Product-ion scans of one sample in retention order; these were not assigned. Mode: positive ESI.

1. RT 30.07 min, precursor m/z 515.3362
strong (>30%): 459.3531
medium (5-30%): 441.3112 497.4931
weak (<5%): 496.8493 498.5241

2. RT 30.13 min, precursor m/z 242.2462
strong (>30%): 224.1667 225.1750
medium (5-30%): 83.0746 88.0984 142.0987 182.0558 183.0957 187.1401 188.8929 196.1557 197.1505 198.1131 200.1259 206.2325 207.1527
weak (<5%): 80.9230 97.1154 151.1177 168.1203 184.0401 186.1866 223.2349

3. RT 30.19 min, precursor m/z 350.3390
strong (>30%): 88.0490 245.2293 263.2345 332.3797
medium (5-30%): 123.1114 156.0051 163.1214 165.1247 170.0733 175.1857 184.2086 189.1543 198.2312 212.2157 221.2462 238.2895 252.2340 254.1489 266.2869 291.3033 294.3523 333.3553

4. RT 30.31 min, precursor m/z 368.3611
strong (>30%): 340.3445 350.3110
medium (5-30%): 323.3648 332.3661 351.2274
weak (<5%): 197.1282 308.2442 319.3272 326.3345 327.0880

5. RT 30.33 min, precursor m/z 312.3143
strong (>30%): 276.2601 277.2443 294.2843 295.2599
medium (5-30%): 213.1690 275.2817
weak (<5%): 97.0371 156.0606 171.1738 185.0898 199.2197 227.1651 241.1906 255.2313 293.3082

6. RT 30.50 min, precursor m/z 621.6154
strong (>30%): 310.3372 311.3344 312.3243
weak (<5%): 294.2694

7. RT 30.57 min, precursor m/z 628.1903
strong (>30%): 223.0336 371.1266 445.2220
medium (5-30%): 206.9361 297.0179 341.3615 355.0686 516.5587 543.1627 567.4238 568.3726 569.6546 570.6030 592.6174 593.3627 600.5753 609.8665 610.6423 611.4885
weak (<5%): 415.3104 515.4681 587.2328

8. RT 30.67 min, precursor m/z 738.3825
strong (>30%): 548.2963 695.4046
medium (5-30%): 653.2651 694.4274 720.5109 721.5312
weak (<5%): 532.4204 546.4476 549.3639 654.1694 680.6088 723.5336

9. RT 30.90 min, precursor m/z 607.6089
strong (>30%): 298.2605
medium (5-30%): 547.4291 549.5740 551.4135 589.4951 590.5875 591.4760
weak (<5%): 413.3231 523.0120 533.3904 552.4166

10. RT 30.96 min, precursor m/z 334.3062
strong (>30%): 299.3530 316.3014 317.3050
medium (5-30%): 165.1128 219.2274 274.2528 275.2191
weak (<5%): 137.0770 149.0764 190.1830 196.0792 198.1859 201.2411 202.8115 205.2481 215.2261 224.1949 238.2767 252.1700

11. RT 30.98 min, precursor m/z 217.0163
strong (>30%): 155.0094 157.0445 173.1216 199.1281
medium (5-30%): 111.1203 133.0603 147.1228 158.0936 175.0761 176.0052 189.2411
weak (<5%): 114.0600 119.0976 123.0371 129.0143 172.0937

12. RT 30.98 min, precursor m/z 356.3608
strong (>30%): 266.9983 267.9980 268.9958 285.0084 286.0088 287.0058 295.2989 338.3405
medium (5-30%): 97.1005 128.9533 159.9338 162.8497 251.9224 296.3318 326.3376 340.0316
weak (<5%): 159.9864 173.8701

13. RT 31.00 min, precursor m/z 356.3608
strong (>30%): 268.0090 269.0326 338.3435
medium (5-30%): 104.0829 176.1685 267.0552 270.9933 284.3407 286.1773 287.1903 296.2645 298.3189 312.3799 314.3024 339.3192
weak (<5%): 88.0970 224.2670 272.1534 299.2995 300.3485 321.3471 340.1444

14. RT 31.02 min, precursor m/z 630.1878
strong (>30%): 371.2203 372.2049 373.0671 447.1789 518.4563 545.0396 595.2918 611.4868 612.4448 613.5284
medium (5-30%): 224.9326 332.3086 355.0936 357.1234 445.1017 446.1743 517.4448 569.2653 570.4848 571.9182 593.4821 594.6816

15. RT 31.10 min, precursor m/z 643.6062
strong (>30%): 531.1384 558.2332 559.3506 561.3134 581.3562 584.3898 613.9787 625.5688 626.4836 634.9551
medium (5-30%): 329.2702 335.3182 377.0509 406.2747 469.4470 490.5569 511.4467 545.4659 569.2261 583.2716 585.5317 599.5707

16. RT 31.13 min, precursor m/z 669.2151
strong (>30%): 295.2911 311.2996 609.5213 611.3996 650.7106 651.6287 652.4497
medium (5-30%): 297.2615 384.3447 396.2975 494.5678 570.6854 571.5057 587.4261 589.6634 595.4053 610.6299 613.4329 623.3738 625.2291 627.2672 639.2387

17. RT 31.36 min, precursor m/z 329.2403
strong (>30%): 329.2434
medium (5-30%): 250.9138 252.9410 255.1879 298.2710 310.3674 311.1710
weak (<5%): 137.0362 175.1272 176.9893 183.0678 187.1743 197.0011 209.1766 217.0765 268.2280 269.2278 273.1664 287.0808 299.3564 301.2654 312.1808

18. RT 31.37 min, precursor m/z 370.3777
strong (>30%): 195.0354 340.3559
medium (5-30%): 116.9670 280.2343 297.2409 298.2446 316.2551 322.3457 352.2911
weak (<5%): 252.2396 268.9480 315.2524 324.3252 329.0054 353.0424

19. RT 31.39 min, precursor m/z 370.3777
strong (>30%): 298.2159 329.0184 340.3846 352.2560
medium (5-30%): 194.9603 294.9907 297.2020 310.1570 311.0166 316.2146 324.3520 334.2307 353.2339
weak (<5%): 280.2424

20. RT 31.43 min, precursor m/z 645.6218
strong (>30%): 334.2724 627.4822 628.5244
medium (5-30%): 184.0676 293.2396 360.9265 393.3811 397.3766 447.4106 515.4809 533.4922 569.4312 571.4362 583.5709 585.6053 586.4296 587.4567 589.3177 601.5456 613.5817 629.7722 637.3155

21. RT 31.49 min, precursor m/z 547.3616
strong (>30%): 164.9202
medium (5-30%): 91.9730 217.8263 262.8625 265.2704 312.9174 433.7871 458.3600 519.1765 532.1172

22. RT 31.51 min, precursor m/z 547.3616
strong (>30%): 529.5401 530.4685
medium (5-30%): 263.0257 353.2773 429.3473 445.3828 459.4362 487.5061 488.5860 489.4583 503.7115 511.4705 512.5063 525.3149 528.7195 538.8723
weak (<5%): 164.9030 405.3749 451.0793 473.3528 491.0139 501.5421

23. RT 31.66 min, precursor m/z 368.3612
strong (>30%): 297.1951 350.3367 351.2623
medium (5-30%): 309.2972 315.2093 340.3624
weak (<5%): 308.2368 310.1715 332.3336

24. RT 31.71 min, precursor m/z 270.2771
strong (>30%): 235.1906 252.2528 253.2198
medium (5-30%): 102.0407 123.0364 153.1157 185.0940 200.0675 206.9017 210.1064 211.0541 212.1396
weak (<5%): 88.0633 110.0014 155.1032 163.2053 166.0171 170.1637 195.2126 195.9529 228.1300 234.1864

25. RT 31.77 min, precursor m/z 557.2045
strong (>30%): 539.7260 540.4095
medium (5-30%): 183.1396 340.0635 357.4252 472.2188 497.5018 498.7232 522.4931 538.5208
weak (<5%): 521.5197 523.6479

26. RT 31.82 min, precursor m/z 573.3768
strong (>30%): 555.4906 556.5324
medium (5-30%): 266.9371 379.2697 433.3701 452.5321 471.2729 473.3754 474.4569 485.4940 511.5638 513.4839 514.5287 515.4955 529.3929 531.2589 537.6149 538.6468 554.6148 564.2821
weak (<5%): 459.4984 543.0376

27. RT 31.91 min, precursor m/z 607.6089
strong (>30%): 298.3165 310.3293 323.2405
weak (<5%): 293.2908 413.2987 589.5428

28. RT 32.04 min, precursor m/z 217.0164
strong (>30%): 154.9478 157.0678 173.1286 199.1555
medium (5-30%): 119.0662 133.1465 175.1796 176.0240
weak (<5%): 114.0783 200.1635

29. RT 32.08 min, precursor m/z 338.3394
strong (>30%): 338.3434
medium (5-30%): 170.1497 184.1126 198.1547 212.1734 226.1930 240.2380 247.1923 254.1975 265.2359 268.2806 282.2600 303.2645 320.2882 321.3232
weak (<5%): 111.0759 125.0635 142.0551 156.0724 163.1481 296.2657 302.3626

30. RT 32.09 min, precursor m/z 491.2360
strong (>30%): 224.9781 489.2227 491.2387
medium (5-30%): 184.8881 184.9852 206.9760 208.9831 223.9774 487.2073 488.2212
weak (<5%): 142.9382 164.9202 207.9742 210.1851 329.2414

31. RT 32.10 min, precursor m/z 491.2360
strong (>30%): 206.9704 473.4447
medium (5-30%): 164.9407 184.9803 210.0872 329.2332 375.3096 403.0360 417.4055 429.4427 431.3962 433.4758 434.4529 435.4987 445.4957 447.3045 449.3838 463.5564 472.5680 474.5342 489.3554
weak (<5%): 391.4395

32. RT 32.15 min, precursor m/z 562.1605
strong (>30%): 194.1149 334.2343 361.2830 562.1637
medium (5-30%): 131.9907 170.1525 185.9447 188.9869 240.0999 260.1615 317.3415 390.3230 502.3386 505.2241

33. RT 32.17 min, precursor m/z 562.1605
strong (>30%): 543.4329 544.4411
medium (5-30%): 255.1040 334.2649 361.2894 369.0544 459.4321 473.5079 477.2529 487.4121 488.4731 499.4969 501.4276 502.3497 503.5370 504.4384 505.3514 517.3766 526.9573 530.5475 545.4382 553.3491

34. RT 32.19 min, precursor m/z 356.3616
strong (>30%): 338.3098
medium (5-30%): 225.2333 258.2205 268.1307 269.0656 283.1596 284.3287 295.3668 296.2511 298.2957 300.2691 310.3268 311.3782 314.3315 321.2818 328.2970 339.2193
weak (<5%): 154.0381 256.1787 312.3485 320.3340 339.8237

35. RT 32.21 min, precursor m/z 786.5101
strong (>30%): 433.4360 480.4371 728.7059 768.5940 769.6472
medium (5-30%): 473.5553 654.7993 673.6078 674.5851 685.0051 699.1542 701.2789 702.2256 705.4015 726.6112 727.5839 729.5814 730.4891 739.7874 742.3939 744.3199 751.0880

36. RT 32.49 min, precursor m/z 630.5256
strong (>30%): 518.4878 519.4672
medium (5-30%): 475.4682 476.4726 517.6231
weak (<5%): 364.3116 477.4624

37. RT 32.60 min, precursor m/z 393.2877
strong (>30%): 148.9308 149.9301 150.9441 280.1010 281.1904 375.2887
medium (5-30%): 72.1025 113.1314 114.1218 167.0664 168.0357 168.9769 261.1797 262.1254 263.1431 279.1158 335.2891 357.4388 376.2989
weak (<5%): 114.9766 337.2653 351.3612

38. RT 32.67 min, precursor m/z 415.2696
strong (>30%): 301.1400 302.1433 415.2708
medium (5-30%): 171.0047 172.0081 189.0153 190.0185 303.1460

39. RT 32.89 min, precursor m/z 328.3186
strong (>30%): 298.2807 310.2698
medium (5-30%): 72.0626 226.2288 311.2406
weak (<5%): 198.2060 212.1791 240.2299 254.2275 270.2878 298.9993

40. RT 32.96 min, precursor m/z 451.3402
strong (>30%): 433.4043
medium (5-30%): 140.0987 335.3427 391.3487 393.3161 415.4094 434.4332
weak (<5%): 193.1342 333.2764 369.0809 379.4485 387.2782 392.3652 395.2905 405.4865 416.6678 419.7651 423.4335

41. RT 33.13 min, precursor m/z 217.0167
strong (>30%): 155.0049 157.0685 173.0977 199.1192
medium (5-30%): 129.0660 133.0665 157.9710 161.0853 171.1247 174.1830 175.1248 176.0799 200.1519
weak (<5%): 107.0565 111.0516 121.0510 156.0270 189.1842 198.2036

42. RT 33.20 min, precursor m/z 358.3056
strong (>30%): 358.3066
weak (<5%): 93.0366 95.8739 156.9530 197.9468 226.8778 232.1802 296.3336 315.3432 339.3447

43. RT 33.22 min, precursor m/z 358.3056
strong (>30%): 232.2390 340.4055 341.3253
medium (5-30%): 111.0183 149.0216 191.1817 201.1797 202.0875 215.1965 234.2119 237.1455 247.2698 269.0689 272.8464 289.2600 297.7298 298.7256 300.2233 301.2057 302.2212 316.8046 330.3467

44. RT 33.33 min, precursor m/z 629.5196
strong (>30%): 518.4621
medium (5-30%): 475.5153 476.4896 517.7368
weak (<5%): 363.3297 519.1093 558.5485 615.5351

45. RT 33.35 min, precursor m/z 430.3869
strong (>30%): 174.0618 297.2263
medium (5-30%): 156.0918 298.2424 311.2536 320.7691 412.3598
weak (<5%): 175.0363 318.9082 413.3438

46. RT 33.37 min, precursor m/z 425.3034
strong (>30%): 369.2168 407.3764
medium (5-30%): 142.0930 160.0439 313.2231 341.3286 353.3875 365.1830 370.2255 408.3269
weak (<5%): 143.0485 161.0819 245.2049 267.2197 323.2786 335.3206 351.3488 368.3596 389.3414 406.4022

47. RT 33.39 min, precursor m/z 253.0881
strong (>30%): 193.0548 194.9614 211.0555 235.1869
medium (5-30%): 59.0701 97.0941 123.0550 137.0677 138.1452 155.0865 165.1234 169.0764 177.0257 196.1387 197.1917 207.2422 217.2277 236.2003
weak (<5%): 151.1150 175.0414 179.1517 218.1686

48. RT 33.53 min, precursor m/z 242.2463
strong (>30%): 88.0751 183.1316 224.1035 225.1931
medium (5-30%): 102.0792 112.9974 116.0915 144.1083 152.0573 158.1456 165.0625 167.1800 169.1207 182.0832 184.1838 186.1708 197.1263 200.0963 200.9391 207.2373 233.2030 242.2451

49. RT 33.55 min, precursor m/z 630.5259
strong (>30%): 630.5282
medium (5-30%): 518.4031 519.4058
weak (<5%): 363.2735 364.2795 475.3976 476.4046 477.4083 501.4149 558.4831 615.5049

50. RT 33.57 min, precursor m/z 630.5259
strong (>30%): 518.5040 519.4679
medium (5-30%): 475.5171 476.5087 477.5092
weak (<5%): 363.3425

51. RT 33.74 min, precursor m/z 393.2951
strong (>30%): 281.1607 375.3720 376.3476
medium (5-30%): 109.0935 137.1010 149.0280 149.9428 151.0804 280.2043 309.3241 319.3417 333.2279 335.4017 337.2473 357.4203 384.2873
weak (<5%): 113.0443 123.0914 207.2173 251.0137 331.4039 374.2917

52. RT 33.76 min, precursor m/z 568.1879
strong (>30%): 371.0598 519.1274
medium (5-30%): 507.3752 508.4720 549.4282 550.4214 551.3307
weak (<5%): 505.4656 509.5843 510.4139 517.8788 532.5167 533.4442

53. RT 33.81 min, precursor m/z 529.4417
strong (>30%): 511.4305 512.3414
medium (5-30%): 301.3132 339.2475 365.0368 375.2467 415.3375 426.0457 441.3370 444.0480 445.1381 458.4946 468.7505 471.2708 472.1951 473.3662 486.2733 493.4657 520.6929
weak (<5%): 311.2394 401.3016 513.2698

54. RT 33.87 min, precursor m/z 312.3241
strong (>30%): 312.3287
medium (5-30%): 294.2340 295.2414
weak (<5%): 88.1182 95.0599 102.0843 116.1113 144.1106 149.1436 158.0211 200.2013 214.1480 227.0377 228.1668 238.2202 242.2263 255.1825 256.2969 270.2265 276.2432 277.3463 293.3005

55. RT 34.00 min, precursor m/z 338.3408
strong (>30%): 256.2614 282.2523
medium (5-30%): 303.3754 320.2534
weak (<5%): 184.1039 198.2194 212.2110 226.1708 254.2368 268.2708 302.3531

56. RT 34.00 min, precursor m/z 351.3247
strong (>30%): 95.0849 97.1005 109.1006 111.1162 113.0591 123.1162 137.1320 151.1475 165.1632 179.1788 183.1371 333.3137 351.3213
medium (5-30%): 141.0902 165.1268 179.1422 193.1574 207.1739 221.1897 249.2201 315.3034 316.3068

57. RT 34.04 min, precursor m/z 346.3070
strong (>30%): 328.3063
medium (5-30%): 122.0570 136.0318 146.0460 149.1029 164.0326 197.0016 202.0975 207.0039 232.1879 233.2872 245.1072 248.2900 262.0419 264.2084 286.3335 287.0488 289.0648 290.2392 300.2782 302.0243 329.1650

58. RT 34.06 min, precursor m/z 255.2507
strong (>30%): 220.1664 237.1541 238.1741
medium (5-30%): 195.0754 219.1522
weak (<5%): 123.0153 142.0186 149.1016 156.1173 157.0718

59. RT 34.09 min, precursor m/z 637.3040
strong (>30%): 525.1771 581.2399
medium (5-30%): 199.1684 227.1996 337.0220 393.0843 637.3015
weak (<5%): 200.1717 228.2026 469.1148

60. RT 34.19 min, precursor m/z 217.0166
strong (>30%): 155.0463 157.0872 173.0741 199.0442
medium (5-30%): 111.0180 114.0788 147.0490 157.9846 159.1420 175.0437 175.9757 200.1895
weak (<5%): 105.0011 131.1019 161.1456 189.1649 198.1758

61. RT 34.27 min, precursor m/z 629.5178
strong (>30%): 517.3954 629.5195
medium (5-30%): 431.3354 475.3973 543.4598
weak (<5%): 363.2731 461.3329 487.3975 557.4755 614.4968

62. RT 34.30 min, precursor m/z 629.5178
strong (>30%): 517.4344
medium (5-30%): 431.3786 461.3746 475.4741 487.4406 543.5131
weak (<5%): 364.2986

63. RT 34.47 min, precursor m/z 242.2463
strong (>30%): 224.2155 225.2002
medium (5-30%): 102.0705 111.0620 128.0298 150.1959 155.0262 182.1677 183.1411 184.1226 185.1895 186.1561 187.2358 196.2365 200.2273 201.0255 207.2654
weak (<5%): 109.0875 167.1635 169.1204 199.0896 210.1790

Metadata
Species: Homo sapiens
Mass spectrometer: LTQ Orbitrap Velos
Method: lipidomics, positive mode
Time: 18 hours
Treatment: icMERS-CoV infection
Material: Calu-3 2B4 cells
Title: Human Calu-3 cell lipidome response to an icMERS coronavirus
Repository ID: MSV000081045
